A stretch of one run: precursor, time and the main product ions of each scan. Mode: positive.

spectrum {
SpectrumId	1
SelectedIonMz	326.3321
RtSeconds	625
Mz = 137.1280, rel = 12
Mz = 189.0592, rel = 12
Mz = 194.8590, rel = 14
Mz = 219.1578, rel = 12
Mz = 233.8918, rel = 15
Mz = 243.2319, rel = 13
Mz = 256.2583, rel = 32
Mz = 257.2610, rel = 19
Mz = 285.2831, rel = 14
Mz = 326.3317, rel = 100
}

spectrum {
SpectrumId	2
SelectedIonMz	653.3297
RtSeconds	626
Mz = 184.0712, rel = 11
Mz = 241.1012, rel = 11
Mz = 279.1173, rel = 12
Mz = 309.0070, rel = 10
Mz = 311.1377, rel = 13
Mz = 367.1965, rel = 23
Mz = 496.2448, rel = 10
Mz = 597.2674, rel = 23
Mz = 598.2680, rel = 10
Mz = 653.3280, rel = 100
}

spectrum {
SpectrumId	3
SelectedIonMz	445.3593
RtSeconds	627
Mz = 159.0149, rel = 10
Mz = 179.0767, rel = 13
Mz = 193.2006, rel = 11
Mz = 214.1318, rel = 15
Mz = 305.1511, rel = 11
Mz = 319.8024, rel = 12
Mz = 323.3491, rel = 12
Mz = 343.2112, rel = 13
Mz = 443.3322, rel = 11
Mz = 445.3603, rel = 100
}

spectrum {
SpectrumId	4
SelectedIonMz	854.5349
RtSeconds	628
Mz = 184.0720, rel = 100
Mz = 185.0775, rel = 14
Mz = 222.0877, rel = 11
Mz = 226.0853, rel = 5
Mz = 341.1227, rel = 7
Mz = 354.1317, rel = 7
Mz = 410.1834, rel = 8
Mz = 494.2795, rel = 4
Mz = 537.3321, rel = 5
Mz = 550.3495, rel = 7
}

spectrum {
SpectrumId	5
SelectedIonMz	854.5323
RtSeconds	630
Mz = 95.0852, rel = 6
Mz = 184.0727, rel = 100
Mz = 185.0734, rel = 10
Mz = 222.0888, rel = 7
Mz = 282.1070, rel = 6
Mz = 294.1325, rel = 6
Mz = 354.1267, rel = 19
Mz = 355.1286, rel = 6
Mz = 366.2003, rel = 6
Mz = 550.3426, rel = 9
}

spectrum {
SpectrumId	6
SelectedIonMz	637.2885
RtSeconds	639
Mz = 184.0694, rel = 5
Mz = 231.0678, rel = 4
Mz = 239.0356, rel = 4
Mz = 271.1981, rel = 7
Mz = 295.1043, rel = 3
Mz = 449.1383, rel = 26
Mz = 450.1443, rel = 7
Mz = 581.2283, rel = 14
Mz = 582.2310, rel = 6
Mz = 637.2888, rel = 100
}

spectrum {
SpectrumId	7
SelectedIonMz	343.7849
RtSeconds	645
Mz = 82.9237, rel = 12
Mz = 105.0685, rel = 10
Mz = 124.1109, rel = 10
Mz = 124.9989, rel = 24
Mz = 136.9519, rel = 9
Mz = 184.0731, rel = 78
Mz = 185.0798, rel = 14
Mz = 208.2023, rel = 10
Mz = 264.2680, rel = 100
Mz = 265.2693, rel = 35
}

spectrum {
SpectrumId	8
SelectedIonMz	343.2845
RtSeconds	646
Mz = 95.0853, rel = 10
Mz = 121.1023, rel = 13
Mz = 125.0002, rel = 24
Mz = 184.0275, rel = 7
Mz = 184.0722, rel = 100
Mz = 185.0767, rel = 21
Mz = 256.2604, rel = 8
Mz = 264.2666, rel = 71
Mz = 265.2680, rel = 7
Mz = 292.2132, rel = 8
}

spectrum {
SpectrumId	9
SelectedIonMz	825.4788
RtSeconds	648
Mz = 104.1041, rel = 17
Mz = 146.9780, rel = 11
Mz = 184.0710, rel = 18
Mz = 206.0528, rel = 9
Mz = 303.9848, rel = 10
Mz = 305.9797, rel = 100
Mz = 306.9801, rel = 25
Mz = 540.4682, rel = 9
Mz = 648.4704, rel = 7
Mz = 825.4777, rel = 25
}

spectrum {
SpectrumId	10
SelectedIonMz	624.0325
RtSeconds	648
Mz = 393.9694, rel = 3
Mz = 413.9749, rel = 2
Mz = 415.9718, rel = 2
Mz = 455.9851, rel = 2
Mz = 475.9918, rel = 2
Mz = 477.9877, rel = 5
Mz = 540.0042, rel = 12
Mz = 558.0156, rel = 4
Mz = 622.0286, rel = 100
Mz = 624.0305, rel = 3
}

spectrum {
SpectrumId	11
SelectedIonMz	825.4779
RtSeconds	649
Mz = 104.1045, rel = 9
Mz = 184.0701, rel = 39
Mz = 206.0548, rel = 11
Mz = 305.9797, rel = 100
Mz = 306.9800, rel = 21
Mz = 307.9816, rel = 8
Mz = 520.4969, rel = 6
Mz = 667.4932, rel = 7
Mz = 707.5384, rel = 7
Mz = 825.4767, rel = 37
}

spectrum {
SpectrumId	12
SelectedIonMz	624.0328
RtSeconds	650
Mz = 393.9696, rel = 4
Mz = 413.9754, rel = 3
Mz = 415.9713, rel = 3
Mz = 455.9860, rel = 3
Mz = 475.9917, rel = 3
Mz = 477.9883, rel = 6
Mz = 540.0049, rel = 15
Mz = 558.0145, rel = 5
Mz = 622.0285, rel = 100
Mz = 624.0328, rel = 3
}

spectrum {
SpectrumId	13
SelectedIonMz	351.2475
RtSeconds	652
Mz = 98.9850, rel = 7
Mz = 104.1090, rel = 4
Mz = 124.9991, rel = 24
Mz = 166.0608, rel = 5
Mz = 184.0724, rel = 100
Mz = 185.0751, rel = 10
Mz = 186.0753, rel = 3
Mz = 264.2678, rel = 69
Mz = 264.3124, rel = 4
Mz = 265.2690, rel = 22
}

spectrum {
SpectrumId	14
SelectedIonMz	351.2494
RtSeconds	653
Mz = 98.9818, rel = 4
Mz = 104.1075, rel = 3
Mz = 124.9995, rel = 21
Mz = 166.0627, rel = 4
Mz = 184.0721, rel = 100
Mz = 185.0751, rel = 5
Mz = 256.2624, rel = 6
Mz = 264.2674, rel = 71
Mz = 265.2703, rel = 18
Mz = 266.2721, rel = 4
}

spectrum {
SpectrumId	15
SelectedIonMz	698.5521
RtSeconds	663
Mz = 109.1021, rel = 14
Mz = 151.1108, rel = 11
Mz = 184.0728, rel = 100
Mz = 184.1030, rel = 12
Mz = 229.1407, rel = 11
Mz = 264.2681, rel = 13
Mz = 461.3221, rel = 12
Mz = 518.3665, rel = 12
Mz = 518.4944, rel = 13
Mz = 622.0350, rel = 12
}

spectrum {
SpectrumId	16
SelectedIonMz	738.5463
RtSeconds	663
Mz = 184.0740, rel = 12
Mz = 223.9883, rel = 5
Mz = 306.9233, rel = 5
Mz = 539.3820, rel = 4
Mz = 554.7661, rel = 5
Mz = 583.3377, rel = 5
Mz = 599.5511, rel = 5
Mz = 603.5488, rel = 6
Mz = 736.4795, rel = 5
Mz = 738.5469, rel = 100
}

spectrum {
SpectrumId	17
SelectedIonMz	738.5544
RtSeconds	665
Mz = 149.1348, rel = 4
Mz = 184.0726, rel = 26
Mz = 262.2281, rel = 4
Mz = 287.1409, rel = 5
Mz = 344.9237, rel = 4
Mz = 366.1489, rel = 4
Mz = 413.2787, rel = 5
Mz = 455.0853, rel = 4
Mz = 485.3404, rel = 4
Mz = 738.5528, rel = 100
}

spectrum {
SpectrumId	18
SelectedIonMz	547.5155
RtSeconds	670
Mz = 109.1020, rel = 11
Mz = 184.0699, rel = 13
Mz = 194.9854, rel = 11
Mz = 210.1835, rel = 100
Mz = 227.2094, rel = 50
Mz = 239.1592, rel = 11
Mz = 476.2700, rel = 12
Mz = 545.3627, rel = 18
Mz = 545.4503, rel = 40
Mz = 547.5151, rel = 11
}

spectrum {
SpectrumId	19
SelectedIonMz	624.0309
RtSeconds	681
Mz = 393.9689, rel = 4
Mz = 413.9753, rel = 2
Mz = 415.9704, rel = 2
Mz = 455.9843, rel = 3
Mz = 475.9924, rel = 4
Mz = 477.9879, rel = 6
Mz = 540.0044, rel = 13
Mz = 558.0153, rel = 5
Mz = 622.0283, rel = 100
Mz = 624.0308, rel = 3
}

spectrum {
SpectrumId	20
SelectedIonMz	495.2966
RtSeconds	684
Mz = 109.0626, rel = 9
Mz = 184.0723, rel = 17
Mz = 184.8868, rel = 9
Mz = 195.0604, rel = 9
Mz = 233.0841, rel = 9
Mz = 236.2356, rel = 10
Mz = 245.1476, rel = 9
Mz = 300.9868, rel = 9
Mz = 310.9796, rel = 15
Mz = 495.2991, rel = 100
}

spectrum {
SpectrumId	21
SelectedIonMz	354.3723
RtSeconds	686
Mz = 88.0768, rel = 9
Mz = 121.0124, rel = 8
Mz = 124.9970, rel = 8
Mz = 128.1087, rel = 7
Mz = 138.1291, rel = 8
Mz = 184.0715, rel = 39
Mz = 184.1029, rel = 8
Mz = 264.2681, rel = 17
Mz = 284.2953, rel = 31
Mz = 354.3705, rel = 100
}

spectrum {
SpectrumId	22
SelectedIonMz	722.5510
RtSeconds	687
Mz = 112.9895, rel = 8
Mz = 179.1817, rel = 10
Mz = 184.0720, rel = 30
Mz = 185.0740, rel = 9
Mz = 205.1257, rel = 7
Mz = 285.1075, rel = 8
Mz = 309.3062, rel = 8
Mz = 313.2778, rel = 7
Mz = 399.0522, rel = 9
Mz = 722.5523, rel = 100
}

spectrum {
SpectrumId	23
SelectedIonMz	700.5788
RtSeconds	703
Mz = 184.0745, rel = 100
Mz = 256.2664, rel = 9
Mz = 264.2718, rel = 65
Mz = 265.2732, rel = 29
Mz = 282.2829, rel = 12
Mz = 302.3081, rel = 9
Mz = 335.2554, rel = 10
Mz = 520.5077, rel = 16
Mz = 521.5153, rel = 8
Mz = 522.5284, rel = 16
}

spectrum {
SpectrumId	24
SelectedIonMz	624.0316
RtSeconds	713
Mz = 331.9519, rel = 2
Mz = 393.9697, rel = 3
Mz = 413.9750, rel = 2
Mz = 455.9866, rel = 3
Mz = 475.9923, rel = 2
Mz = 477.9869, rel = 5
Mz = 540.0049, rel = 12
Mz = 558.0153, rel = 4
Mz = 622.0281, rel = 100
Mz = 624.0322, rel = 3
}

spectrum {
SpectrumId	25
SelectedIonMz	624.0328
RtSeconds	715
Mz = 393.9699, rel = 2
Mz = 415.9709, rel = 2
Mz = 455.9844, rel = 3
Mz = 475.9909, rel = 3
Mz = 477.9871, rel = 6
Mz = 540.0045, rel = 13
Mz = 541.0061, rel = 2
Mz = 558.0155, rel = 4
Mz = 622.0280, rel = 100
Mz = 624.0323, rel = 2
}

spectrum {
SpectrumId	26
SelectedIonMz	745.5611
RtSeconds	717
Mz = 131.0882, rel = 4
Mz = 161.1321, rel = 4
Mz = 184.0737, rel = 100
Mz = 185.0775, rel = 4
Mz = 359.2596, rel = 27
Mz = 361.2736, rel = 5
Mz = 390.2754, rel = 10
Mz = 600.5112, rel = 4
Mz = 601.5096, rel = 12
Mz = 607.5095, rel = 6
}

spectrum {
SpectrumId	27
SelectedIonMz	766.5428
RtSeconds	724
Mz = 146.9822, rel = 7
Mz = 184.0736, rel = 100
Mz = 330.2778, rel = 11
Mz = 337.2720, rel = 9
Mz = 339.2912, rel = 26
Mz = 340.2894, rel = 8
Mz = 623.5020, rel = 10
Mz = 625.5201, rel = 77
Mz = 626.5252, rel = 47
Mz = 627.5224, rel = 8
}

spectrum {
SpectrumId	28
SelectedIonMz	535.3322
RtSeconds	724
Mz = 137.0972, rel = 14
Mz = 163.1089, rel = 11
Mz = 261.2244, rel = 11
Mz = 262.2486, rel = 10
Mz = 341.1533, rel = 11
Mz = 395.0943, rel = 12
Mz = 456.1585, rel = 11
Mz = 468.3039, rel = 16
Mz = 533.4717, rel = 14
Mz = 535.3311, rel = 100
}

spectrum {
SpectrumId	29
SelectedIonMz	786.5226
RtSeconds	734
Mz = 124.9985, rel = 3
Mz = 184.0715, rel = 100
Mz = 185.0737, rel = 15
Mz = 186.0764, rel = 4
Mz = 478.3248, rel = 10
Mz = 502.3237, rel = 14
Mz = 503.3262, rel = 3
Mz = 575.4982, rel = 4
Mz = 783.5644, rel = 5
Mz = 784.5656, rel = 3
}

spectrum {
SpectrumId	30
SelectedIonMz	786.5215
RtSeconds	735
Mz = 146.9798, rel = 3
Mz = 184.0712, rel = 100
Mz = 185.0733, rel = 14
Mz = 478.3242, rel = 11
Mz = 479.3275, rel = 3
Mz = 502.3228, rel = 15
Mz = 503.3271, rel = 5
Mz = 575.5013, rel = 5
Mz = 782.5535, rel = 3
Mz = 783.5602, rel = 5
}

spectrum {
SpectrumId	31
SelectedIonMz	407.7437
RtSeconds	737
Mz = 124.9988, rel = 71
Mz = 163.0125, rel = 52
Mz = 165.0211, rel = 42
Mz = 169.0145, rel = 42
Mz = 170.9927, rel = 71
Mz = 181.0218, rel = 42
Mz = 181.0487, rel = 50
Mz = 184.0714, rel = 100
Mz = 184.9818, rel = 40
Mz = 189.0060, rel = 51
}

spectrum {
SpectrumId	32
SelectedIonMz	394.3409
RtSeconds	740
Mz = 134.0942, rel = 17
Mz = 135.0956, rel = 1
Mz = 148.1091, rel = 1
Mz = 211.1309, rel = 1
Mz = 237.1385, rel = 1
Mz = 251.1540, rel = 1
Mz = 322.2483, rel = 1
Mz = 323.2534, rel = 4
Mz = 324.2566, rel = 1
Mz = 394.3408, rel = 100
}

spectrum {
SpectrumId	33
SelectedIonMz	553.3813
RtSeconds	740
Mz = 263.1931, rel = 11
Mz = 264.2707, rel = 5
Mz = 282.2728, rel = 8
Mz = 300.2867, rel = 5
Mz = 313.1761, rel = 100
Mz = 314.1786, rel = 21
Mz = 315.1736, rel = 8
Mz = 538.5100, rel = 11
Mz = 551.6230, rel = 7
Mz = 553.3820, rel = 35
}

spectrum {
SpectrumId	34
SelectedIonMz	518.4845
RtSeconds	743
Mz = 121.1097, rel = 6
Mz = 151.8504, rel = 6
Mz = 163.1440, rel = 5
Mz = 250.2495, rel = 13
Mz = 262.2489, rel = 100
Mz = 263.2504, rel = 45
Mz = 264.2573, rel = 12
Mz = 280.2585, rel = 34
Mz = 388.1484, rel = 5
Mz = 516.3862, rel = 6
}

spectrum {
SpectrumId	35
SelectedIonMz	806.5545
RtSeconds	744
Mz = 146.9793, rel = 40
Mz = 184.0704, rel = 100
Mz = 465.2318, rel = 3
Mz = 601.5089, rel = 10
Mz = 602.5139, rel = 4
Mz = 623.4915, rel = 25
Mz = 624.4942, rel = 11
Mz = 747.4824, rel = 19
Mz = 748.4849, rel = 10
Mz = 806.5553, rel = 26
}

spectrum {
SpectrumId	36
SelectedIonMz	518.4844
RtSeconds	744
Mz = 95.0861, rel = 10
Mz = 250.2513, rel = 12
Mz = 252.2605, rel = 8
Mz = 256.2636, rel = 8
Mz = 262.2476, rel = 100
Mz = 263.2498, rel = 21
Mz = 271.1984, rel = 9
Mz = 281.2576, rel = 10
Mz = 282.2686, rel = 8
Mz = 310.2824, rel = 9
}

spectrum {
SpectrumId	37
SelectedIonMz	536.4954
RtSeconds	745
Mz = 250.2473, rel = 16
Mz = 251.2502, rel = 2
Mz = 262.2483, rel = 100
Mz = 263.2511, rel = 22
Mz = 264.2605, rel = 4
Mz = 280.2584, rel = 16
Mz = 281.2604, rel = 3
Mz = 518.4841, rel = 3
}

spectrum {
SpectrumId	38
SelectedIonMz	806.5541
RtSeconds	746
Mz = 146.9792, rel = 68
Mz = 184.0701, rel = 100
Mz = 601.5082, rel = 24
Mz = 602.5128, rel = 11
Mz = 623.4907, rel = 47
Mz = 624.4926, rel = 21
Mz = 625.4951, rel = 6
Mz = 747.4788, rel = 38
Mz = 748.4841, rel = 19
Mz = 806.5521, rel = 55
}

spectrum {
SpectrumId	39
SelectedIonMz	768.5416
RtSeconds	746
Mz = 124.9986, rel = 6
Mz = 146.9794, rel = 9
Mz = 184.0700, rel = 100
Mz = 339.2826, rel = 7
Mz = 625.5032, rel = 17
Mz = 627.5250, rel = 44
Mz = 628.5261, rel = 27
Mz = 631.4929, rel = 6
Mz = 729.4715, rel = 13
Mz = 766.5552, rel = 8
}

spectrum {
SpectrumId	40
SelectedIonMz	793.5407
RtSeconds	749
Mz = 146.9783, rel = 18
Mz = 184.0694, rel = 100
Mz = 601.5040, rel = 10
Mz = 623.4858, rel = 11
Mz = 624.4915, rel = 9
Mz = 651.5215, rel = 18
Mz = 652.5283, rel = 12
Mz = 721.4611, rel = 10
Mz = 747.4825, rel = 10
Mz = 748.4810, rel = 8
}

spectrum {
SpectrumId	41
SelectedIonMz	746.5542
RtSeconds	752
Mz = 107.0822, rel = 5
Mz = 161.1282, rel = 8
Mz = 164.0041, rel = 5
Mz = 184.0690, rel = 100
Mz = 359.2502, rel = 8
Mz = 361.2653, rel = 37
Mz = 390.2689, rel = 13
Mz = 602.5106, rel = 10
Mz = 609.5080, rel = 5
Mz = 746.5527, rel = 7
}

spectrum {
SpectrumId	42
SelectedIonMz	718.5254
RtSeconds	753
Mz = 184.0693, rel = 61
Mz = 185.0704, rel = 8
Mz = 239.2298, rel = 7
Mz = 265.2447, rel = 9
Mz = 308.2876, rel = 9
Mz = 339.2844, rel = 7
Mz = 575.4904, rel = 14
Mz = 577.5065, rel = 100
Mz = 578.5099, rel = 35
Mz = 579.5084, rel = 13
}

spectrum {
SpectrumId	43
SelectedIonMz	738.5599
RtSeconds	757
Mz = 164.0126, rel = 53
Mz = 203.1848, rel = 34
Mz = 280.3088, rel = 30
Mz = 361.2813, rel = 100
Mz = 362.2865, rel = 34
Mz = 378.2854, rel = 34
Mz = 577.5327, rel = 42
Mz = 599.5161, rel = 49
Mz = 600.5171, rel = 25
Mz = 601.5365, rel = 32
}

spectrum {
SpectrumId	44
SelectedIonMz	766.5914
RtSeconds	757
Mz = 157.1030, rel = 4
Mz = 184.0769, rel = 100
Mz = 185.0827, rel = 14
Mz = 341.3145, rel = 10
Mz = 578.5416, rel = 7
Mz = 625.5297, rel = 5
Mz = 627.5480, rel = 27
Mz = 628.5522, rel = 9
Mz = 629.5543, rel = 4
Mz = 766.5944, rel = 4
}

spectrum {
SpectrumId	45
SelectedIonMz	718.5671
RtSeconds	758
Mz = 184.0816, rel = 4
Mz = 239.2448, rel = 9
Mz = 247.2516, rel = 4
Mz = 265.2626, rel = 11
Mz = 308.3061, rel = 7
Mz = 313.2862, rel = 5
Mz = 339.3004, rel = 5
Mz = 577.5412, rel = 100
Mz = 578.5449, rel = 40
Mz = 579.5470, rel = 10
}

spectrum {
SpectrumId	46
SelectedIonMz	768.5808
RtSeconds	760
Mz = 184.0799, rel = 95
Mz = 203.1837, rel = 13
Mz = 269.2345, rel = 8
Mz = 310.3191, rel = 8
Mz = 330.2915, rel = 13
Mz = 341.3162, rel = 51
Mz = 342.3244, rel = 12
Mz = 627.5569, rel = 100
Mz = 628.5601, rel = 43
Mz = 629.5617, rel = 19
}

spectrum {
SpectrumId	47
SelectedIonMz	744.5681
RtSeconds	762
Mz = 121.1026, rel = 8
Mz = 184.0771, rel = 53
Mz = 265.2584, rel = 15
Mz = 308.2981, rel = 8
Mz = 339.2958, rel = 5
Mz = 601.5334, rel = 13
Mz = 602.5314, rel = 5
Mz = 603.5468, rel = 100
Mz = 604.5503, rel = 55
Mz = 605.5518, rel = 10
}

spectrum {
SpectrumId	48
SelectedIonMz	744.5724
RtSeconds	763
Mz = 109.1045, rel = 5
Mz = 135.1218, rel = 5
Mz = 184.0779, rel = 19
Mz = 248.2525, rel = 5
Mz = 265.2604, rel = 13
Mz = 308.3051, rel = 9
Mz = 339.2941, rel = 8
Mz = 603.5486, rel = 100
Mz = 604.5523, rel = 51
Mz = 605.5531, rel = 12
}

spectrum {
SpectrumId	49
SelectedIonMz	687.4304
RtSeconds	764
Mz = 182.1982, rel = 10
Mz = 204.0880, rel = 12
Mz = 221.1361, rel = 11
Mz = 277.2660, rel = 12
Mz = 419.2589, rel = 11
Mz = 497.2282, rel = 15
Mz = 497.2947, rel = 9
Mz = 559.5198, rel = 9
Mz = 685.4681, rel = 15
Mz = 687.4333, rel = 100
}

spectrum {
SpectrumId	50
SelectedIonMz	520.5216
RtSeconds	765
Mz = 111.1201, rel = 13
Mz = 169.0244, rel = 18
Mz = 252.2709, rel = 24
Mz = 253.2756, rel = 12
Mz = 264.2747, rel = 100
Mz = 265.2772, rel = 25
Mz = 282.2880, rel = 28
Mz = 283.2962, rel = 14
Mz = 292.1230, rel = 12
Mz = 299.1465, rel = 15
}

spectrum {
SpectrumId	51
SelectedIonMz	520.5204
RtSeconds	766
Mz = 252.2742, rel = 13
Mz = 256.2652, rel = 2
Mz = 264.2738, rel = 100
Mz = 265.2758, rel = 21
Mz = 266.2817, rel = 2
Mz = 282.2849, rel = 23
Mz = 283.2873, rel = 4
}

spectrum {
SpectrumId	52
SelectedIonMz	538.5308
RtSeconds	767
Mz = 252.2736, rel = 12
Mz = 253.2761, rel = 2
Mz = 264.2747, rel = 100
Mz = 265.2774, rel = 18
Mz = 282.2851, rel = 15
Mz = 283.2879, rel = 3
Mz = 520.5208, rel = 2
}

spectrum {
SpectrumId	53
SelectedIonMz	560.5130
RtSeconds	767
Mz = 85.0040, rel = 3
Mz = 125.0258, rel = 2
Mz = 149.0980, rel = 2
Mz = 277.2154, rel = 2
Mz = 468.0368, rel = 2
Mz = 515.4845, rel = 4
Mz = 542.5085, rel = 2
Mz = 543.5165, rel = 3
Mz = 556.9919, rel = 2
Mz = 560.5128, rel = 100
}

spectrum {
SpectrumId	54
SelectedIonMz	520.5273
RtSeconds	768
Mz = 252.2754, rel = 13
Mz = 253.2785, rel = 2
Mz = 256.2735, rel = 2
Mz = 264.2769, rel = 100
Mz = 265.2794, rel = 21
Mz = 266.2823, rel = 2
Mz = 282.2875, rel = 19
Mz = 283.2913, rel = 3
}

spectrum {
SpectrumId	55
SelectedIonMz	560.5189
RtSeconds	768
Mz = 109.0789, rel = 2
Mz = 155.1872, rel = 2
Mz = 160.1265, rel = 2
Mz = 389.2518, rel = 2
Mz = 476.3740, rel = 2
Mz = 476.4347, rel = 2
Mz = 488.3226, rel = 2
Mz = 514.5109, rel = 2
Mz = 558.5468, rel = 2
Mz = 560.5187, rel = 100
}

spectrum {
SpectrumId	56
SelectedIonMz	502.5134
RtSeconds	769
Mz = 159.0968, rel = 8
Mz = 163.1515, rel = 8
Mz = 198.9790, rel = 8
Mz = 199.9925, rel = 8
Mz = 264.2752, rel = 100
Mz = 264.3153, rel = 9
Mz = 265.2784, rel = 30
Mz = 266.2842, rel = 9
Mz = 348.1967, rel = 8
Mz = 425.1966, rel = 8
}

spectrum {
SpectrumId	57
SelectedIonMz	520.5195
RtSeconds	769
Mz = 252.2721, rel = 16
Mz = 253.2733, rel = 4
Mz = 264.2725, rel = 100
Mz = 265.2752, rel = 18
Mz = 266.2812, rel = 2
Mz = 282.2829, rel = 14
Mz = 283.2869, rel = 3
}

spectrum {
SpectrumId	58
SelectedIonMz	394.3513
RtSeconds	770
Mz = 134.0978, rel = 11
Mz = 135.1000, rel = 8
Mz = 157.0202, rel = 8
Mz = 184.0769, rel = 8
Mz = 189.0290, rel = 8
Mz = 197.0348, rel = 8
Mz = 215.0111, rel = 7
Mz = 310.0506, rel = 7
Mz = 349.2382, rel = 7
Mz = 394.3511, rel = 100
}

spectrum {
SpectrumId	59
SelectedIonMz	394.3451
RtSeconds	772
Mz = 100.0468, rel = 10
Mz = 131.1644, rel = 11
Mz = 134.0941, rel = 21
Mz = 135.1069, rel = 10
Mz = 149.0390, rel = 10
Mz = 149.0802, rel = 10
Mz = 308.2246, rel = 10
Mz = 324.3290, rel = 10
Mz = 340.3704, rel = 10
Mz = 394.3452, rel = 100
}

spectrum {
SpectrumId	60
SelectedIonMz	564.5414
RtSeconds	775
Mz = 250.2545, rel = 15
Mz = 252.2694, rel = 12
Mz = 262.2562, rel = 100
Mz = 263.2586, rel = 23
Mz = 264.2717, rel = 98
Mz = 265.2742, rel = 31
Mz = 280.2643, rel = 25
Mz = 282.2822, rel = 22
Mz = 546.5256, rel = 11
Mz = 547.5389, rel = 7
}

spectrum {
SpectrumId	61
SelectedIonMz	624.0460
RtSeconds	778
Mz = 393.9779, rel = 4
Mz = 413.9854, rel = 2
Mz = 455.9959, rel = 2
Mz = 476.0031, rel = 4
Mz = 477.9981, rel = 5
Mz = 540.0164, rel = 14
Mz = 541.0183, rel = 2
Mz = 558.0280, rel = 5
Mz = 622.0426, rel = 100
Mz = 624.0485, rel = 3
}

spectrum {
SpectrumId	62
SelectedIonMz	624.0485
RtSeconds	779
Mz = 351.9664, rel = 3
Mz = 393.9796, rel = 4
Mz = 413.9858, rel = 3
Mz = 455.9963, rel = 3
Mz = 476.0036, rel = 4
Mz = 478.0004, rel = 6
Mz = 540.0172, rel = 16
Mz = 558.0281, rel = 5
Mz = 622.0444, rel = 100
Mz = 624.0487, rel = 3
}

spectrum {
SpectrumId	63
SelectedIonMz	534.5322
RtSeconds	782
Mz = 121.1069, rel = 12
Mz = 163.1213, rel = 11
Mz = 173.0838, rel = 10
Mz = 191.1834, rel = 10
Mz = 252.2728, rel = 20
Mz = 264.2722, rel = 100
Mz = 278.2862, rel = 30
Mz = 282.2824, rel = 30
Mz = 296.3096, rel = 14
Mz = 531.4036, rel = 14
}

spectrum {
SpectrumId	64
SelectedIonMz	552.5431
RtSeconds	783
Mz = 236.2406, rel = 7
Mz = 250.2576, rel = 21
Mz = 252.2744, rel = 18
Mz = 253.2746, rel = 5
Mz = 264.2717, rel = 100
Mz = 265.2744, rel = 25
Mz = 278.2864, rel = 23
Mz = 279.2997, rel = 5
Mz = 282.2840, rel = 19
Mz = 283.2878, rel = 5
}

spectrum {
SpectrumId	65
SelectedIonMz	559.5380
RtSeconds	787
Mz = 93.0726, rel = 6
Mz = 109.1067, rel = 6
Mz = 153.0612, rel = 5
Mz = 191.1490, rel = 5
Mz = 358.3165, rel = 6
Mz = 443.2128, rel = 6
Mz = 458.8703, rel = 6
Mz = 466.7602, rel = 5
Mz = 556.3686, rel = 5
Mz = 559.5400, rel = 100
}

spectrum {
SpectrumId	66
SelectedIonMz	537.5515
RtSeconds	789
Mz = 103.9424, rel = 5
Mz = 211.1149, rel = 6
Mz = 264.2760, rel = 10
Mz = 281.3051, rel = 20
Mz = 282.2867, rel = 100
Mz = 283.2899, rel = 26
Mz = 284.3002, rel = 5
Mz = 299.3131, rel = 35
Mz = 300.3205, rel = 15
Mz = 535.3430, rel = 18
}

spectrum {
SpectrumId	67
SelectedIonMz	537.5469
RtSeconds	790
Mz = 264.2764, rel = 10
Mz = 265.2784, rel = 10
Mz = 281.3009, rel = 10
Mz = 282.2861, rel = 100
Mz = 283.2885, rel = 17
Mz = 284.2915, rel = 8
Mz = 299.3135, rel = 20
Mz = 300.3180, rel = 6
Mz = 535.3388, rel = 12
Mz = 535.4112, rel = 5
}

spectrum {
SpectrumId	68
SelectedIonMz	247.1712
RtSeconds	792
Mz = 119.9813, rel = 12
Mz = 124.0898, rel = 100
Mz = 125.1010, rel = 12
Mz = 135.1052, rel = 14
Mz = 137.1159, rel = 11
Mz = 148.0901, rel = 18
Mz = 162.1257, rel = 12
Mz = 188.0827, rel = 14
Mz = 189.1310, rel = 14
Mz = 207.1314, rel = 11
}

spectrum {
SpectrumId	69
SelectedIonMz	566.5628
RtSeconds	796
Mz = 236.2412, rel = 20
Mz = 237.2518, rel = 6
Mz = 252.2744, rel = 13
Mz = 264.2737, rel = 100
Mz = 265.2773, rel = 22
Mz = 282.2855, rel = 16
Mz = 283.2899, rel = 5
Mz = 292.3043, rel = 15
Mz = 310.3182, rel = 10
Mz = 548.5475, rel = 7
}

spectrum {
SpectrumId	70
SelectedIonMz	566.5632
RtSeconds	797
Mz = 224.2374, rel = 7
Mz = 236.2413, rel = 32
Mz = 237.2450, rel = 11
Mz = 252.2757, rel = 10
Mz = 264.2739, rel = 100
Mz = 265.2767, rel = 28
Mz = 282.2820, rel = 27
Mz = 283.2899, rel = 9
Mz = 284.2943, rel = 7
Mz = 292.3075, rel = 20
}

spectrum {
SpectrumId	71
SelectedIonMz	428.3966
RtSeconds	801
Mz = 102.1379, rel = 8
Mz = 123.0627, rel = 9
Mz = 135.0966, rel = 10
Mz = 152.9952, rel = 7
Mz = 180.0475, rel = 6
Mz = 246.1967, rel = 10
Mz = 255.0738, rel = 7
Mz = 294.3289, rel = 6
Mz = 384.3082, rel = 7
Mz = 428.3999, rel = 100
}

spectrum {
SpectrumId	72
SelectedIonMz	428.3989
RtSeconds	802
Mz = 125.0954, rel = 4
Mz = 130.9836, rel = 5
Mz = 148.9386, rel = 4
Mz = 178.0315, rel = 5
Mz = 191.0056, rel = 5
Mz = 204.1821, rel = 4
Mz = 263.1454, rel = 4
Mz = 342.8668, rel = 4
Mz = 426.3141, rel = 4
Mz = 428.3987, rel = 100
}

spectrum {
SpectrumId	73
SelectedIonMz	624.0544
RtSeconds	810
Mz = 331.9626, rel = 3
Mz = 393.9833, rel = 5
Mz = 413.9885, rel = 3
Mz = 415.9821, rel = 3
Mz = 476.0092, rel = 4
Mz = 478.0035, rel = 7
Mz = 540.0224, rel = 13
Mz = 558.0326, rel = 5
Mz = 622.0490, rel = 100
Mz = 624.0535, rel = 3
}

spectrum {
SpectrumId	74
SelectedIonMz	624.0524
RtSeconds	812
Mz = 351.9731, rel = 2
Mz = 393.9807, rel = 3
Mz = 413.9887, rel = 4
Mz = 456.0014, rel = 3
Mz = 476.0085, rel = 3
Mz = 478.0046, rel = 4
Mz = 540.0226, rel = 13
Mz = 558.0352, rel = 5
Mz = 622.0492, rel = 100
Mz = 624.0504, rel = 4
}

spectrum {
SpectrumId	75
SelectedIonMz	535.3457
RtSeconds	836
Mz = 158.9702, rel = 15
Mz = 271.1129, rel = 13
Mz = 273.8004, rel = 11
Mz = 328.8268, rel = 13
Mz = 335.7295, rel = 14
Mz = 343.2368, rel = 13
Mz = 476.1720, rel = 12
Mz = 509.3544, rel = 13
Mz = 533.3328, rel = 23
Mz = 535.3502, rel = 100
}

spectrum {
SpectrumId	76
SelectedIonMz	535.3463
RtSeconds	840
Mz = 152.0872, rel = 13
Mz = 156.0423, rel = 14
Mz = 233.0771, rel = 14
Mz = 255.0667, rel = 17
Mz = 264.0345, rel = 14
Mz = 336.8120, rel = 15
Mz = 397.8177, rel = 13
Mz = 532.0371, rel = 14
Mz = 532.3948, rel = 15
Mz = 535.3467, rel = 100
}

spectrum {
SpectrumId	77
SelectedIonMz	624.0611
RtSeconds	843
Mz = 351.9763, rel = 3
Mz = 393.9867, rel = 4
Mz = 413.9945, rel = 4
Mz = 456.0063, rel = 4
Mz = 476.0152, rel = 3
Mz = 478.0110, rel = 8
Mz = 540.0304, rel = 13
Mz = 558.0414, rel = 5
Mz = 622.0571, rel = 100
Mz = 624.0590, rel = 4
}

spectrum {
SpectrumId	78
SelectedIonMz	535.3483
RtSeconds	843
Mz = 158.9711, rel = 15
Mz = 175.0029, rel = 12
Mz = 199.0770, rel = 13
Mz = 255.0680, rel = 13
Mz = 275.2859, rel = 11
Mz = 371.2300, rel = 11
Mz = 491.3340, rel = 12
Mz = 533.3495, rel = 19
Mz = 533.4942, rel = 11
Mz = 535.3472, rel = 100
}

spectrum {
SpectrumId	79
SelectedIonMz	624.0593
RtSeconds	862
Mz = 331.9681, rel = 5
Mz = 393.9860, rel = 5
Mz = 413.9964, rel = 4
Mz = 456.0060, rel = 5
Mz = 476.0157, rel = 5
Mz = 478.0113, rel = 8
Mz = 540.0332, rel = 16
Mz = 558.0406, rel = 10
Mz = 622.0567, rel = 100
Mz = 624.0580, rel = 3
}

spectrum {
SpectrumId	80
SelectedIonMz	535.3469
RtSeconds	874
Mz = 102.1296, rel = 14
Mz = 140.0698, rel = 15
Mz = 173.1380, rel = 15
Mz = 273.1623, rel = 17
Mz = 348.0488, rel = 15
Mz = 353.1156, rel = 17
Mz = 353.2488, rel = 14
Mz = 465.2431, rel = 19
Mz = 531.5186, rel = 16
Mz = 535.3432, rel = 100
}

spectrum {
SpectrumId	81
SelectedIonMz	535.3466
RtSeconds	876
Mz = 192.9511, rel = 9
Mz = 213.0217, rel = 9
Mz = 216.9300, rel = 9
Mz = 299.1342, rel = 11
Mz = 326.2321, rel = 11
Mz = 329.2297, rel = 10
Mz = 449.2143, rel = 11
Mz = 533.3729, rel = 10
Mz = 533.4144, rel = 9
Mz = 535.3441, rel = 100
}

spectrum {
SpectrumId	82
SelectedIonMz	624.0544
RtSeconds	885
Mz = 287.9575, rel = 5
Mz = 290.9385, rel = 5
Mz = 353.9677, rel = 5
Mz = 393.9865, rel = 6
Mz = 455.9981, rel = 6
Mz = 476.0139, rel = 6
Mz = 478.0097, rel = 9
Mz = 540.0265, rel = 12
Mz = 558.0391, rel = 8
Mz = 622.0538, rel = 100
}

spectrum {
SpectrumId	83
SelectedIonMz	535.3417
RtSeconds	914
Mz = 90.9837, rel = 15
Mz = 170.0578, rel = 12
Mz = 256.0619, rel = 13
Mz = 271.1810, rel = 11
Mz = 301.2260, rel = 12
Mz = 320.8256, rel = 12
Mz = 353.2439, rel = 13
Mz = 449.2346, rel = 12
Mz = 532.9511, rel = 13
Mz = 535.3365, rel = 100
}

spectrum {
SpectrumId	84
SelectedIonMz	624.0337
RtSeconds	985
Mz = 393.9692, rel = 4
Mz = 413.9746, rel = 3
Mz = 455.9857, rel = 3
Mz = 475.9928, rel = 3
Mz = 477.9892, rel = 5
Mz = 540.0049, rel = 13
Mz = 541.0057, rel = 2
Mz = 558.0150, rel = 5
Mz = 622.0290, rel = 100
Mz = 624.0310, rel = 2
}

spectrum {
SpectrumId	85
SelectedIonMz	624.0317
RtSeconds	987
Mz = 331.9516, rel = 2
Mz = 393.9695, rel = 3
Mz = 413.9760, rel = 2
Mz = 455.9861, rel = 3
Mz = 475.9917, rel = 4
Mz = 477.9882, rel = 6
Mz = 540.0048, rel = 13
Mz = 558.0142, rel = 4
Mz = 622.0283, rel = 100
Mz = 624.0311, rel = 3
}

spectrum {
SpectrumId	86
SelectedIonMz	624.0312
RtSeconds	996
Mz = 331.9520, rel = 2
Mz = 393.9683, rel = 4
Mz = 413.9737, rel = 2
Mz = 455.9849, rel = 3
Mz = 475.9915, rel = 3
Mz = 477.9875, rel = 5
Mz = 540.0040, rel = 12
Mz = 558.0135, rel = 4
Mz = 622.0287, rel = 100
Mz = 624.0315, rel = 3
}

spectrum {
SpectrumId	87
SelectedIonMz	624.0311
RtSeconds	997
Mz = 393.9688, rel = 3
Mz = 413.9745, rel = 2
Mz = 455.9854, rel = 2
Mz = 475.9909, rel = 3
Mz = 477.9879, rel = 5
Mz = 540.0043, rel = 13
Mz = 558.0139, rel = 4
Mz = 622.0286, rel = 100
}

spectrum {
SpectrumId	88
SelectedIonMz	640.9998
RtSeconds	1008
Mz = 224.9800, rel = 18
Mz = 230.8897, rel = 16
Mz = 232.9278, rel = 20
Mz = 248.8963, rel = 16
Mz = 295.7436, rel = 17
Mz = 298.0075, rel = 17
Mz = 519.9906, rel = 17
Mz = 602.0194, rel = 100
Mz = 603.0186, rel = 19
Mz = 622.0234, rel = 16
}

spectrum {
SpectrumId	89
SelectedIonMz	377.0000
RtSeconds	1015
Mz = 97.9931, rel = 16
Mz = 115.9579, rel = 100
Mz = 133.9681, rel = 21
Mz = 198.1034, rel = 15
Mz = 228.9036, rel = 21
Mz = 263.9083, rel = 18
Mz = 290.9193, rel = 18
Mz = 313.2035, rel = 16
Mz = 335.1656, rel = 16
Mz = 371.9604, rel = 16
}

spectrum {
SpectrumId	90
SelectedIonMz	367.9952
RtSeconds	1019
Mz = 121.0298, rel = 62
Mz = 135.1132, rel = 62
Mz = 141.9560, rel = 98
Mz = 205.8719, rel = 61
Mz = 217.2332, rel = 58
Mz = 217.8313, rel = 58
Mz = 229.9190, rel = 81
Mz = 247.9295, rel = 86
Mz = 253.8820, rel = 100
Mz = 292.0730, rel = 57
}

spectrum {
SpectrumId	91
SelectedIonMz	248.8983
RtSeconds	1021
Mz = 113.9621, rel = 26
Mz = 114.9288, rel = 13
Mz = 115.9582, rel = 100
Mz = 118.9179, rel = 13
Mz = 128.8633, rel = 14
Mz = 133.0372, rel = 16
Mz = 133.9679, rel = 39
Mz = 156.8859, rel = 16
Mz = 174.8995, rel = 18
Mz = 232.9259, rel = 13
}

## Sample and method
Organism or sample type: Homo sapiens
MS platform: maXis
Preparation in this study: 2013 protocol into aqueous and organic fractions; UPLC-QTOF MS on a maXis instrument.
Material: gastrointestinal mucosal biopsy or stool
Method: organic extract, maXis
Study: Human dataset
Keywords: Human, Gastrointestinal tract
Accession: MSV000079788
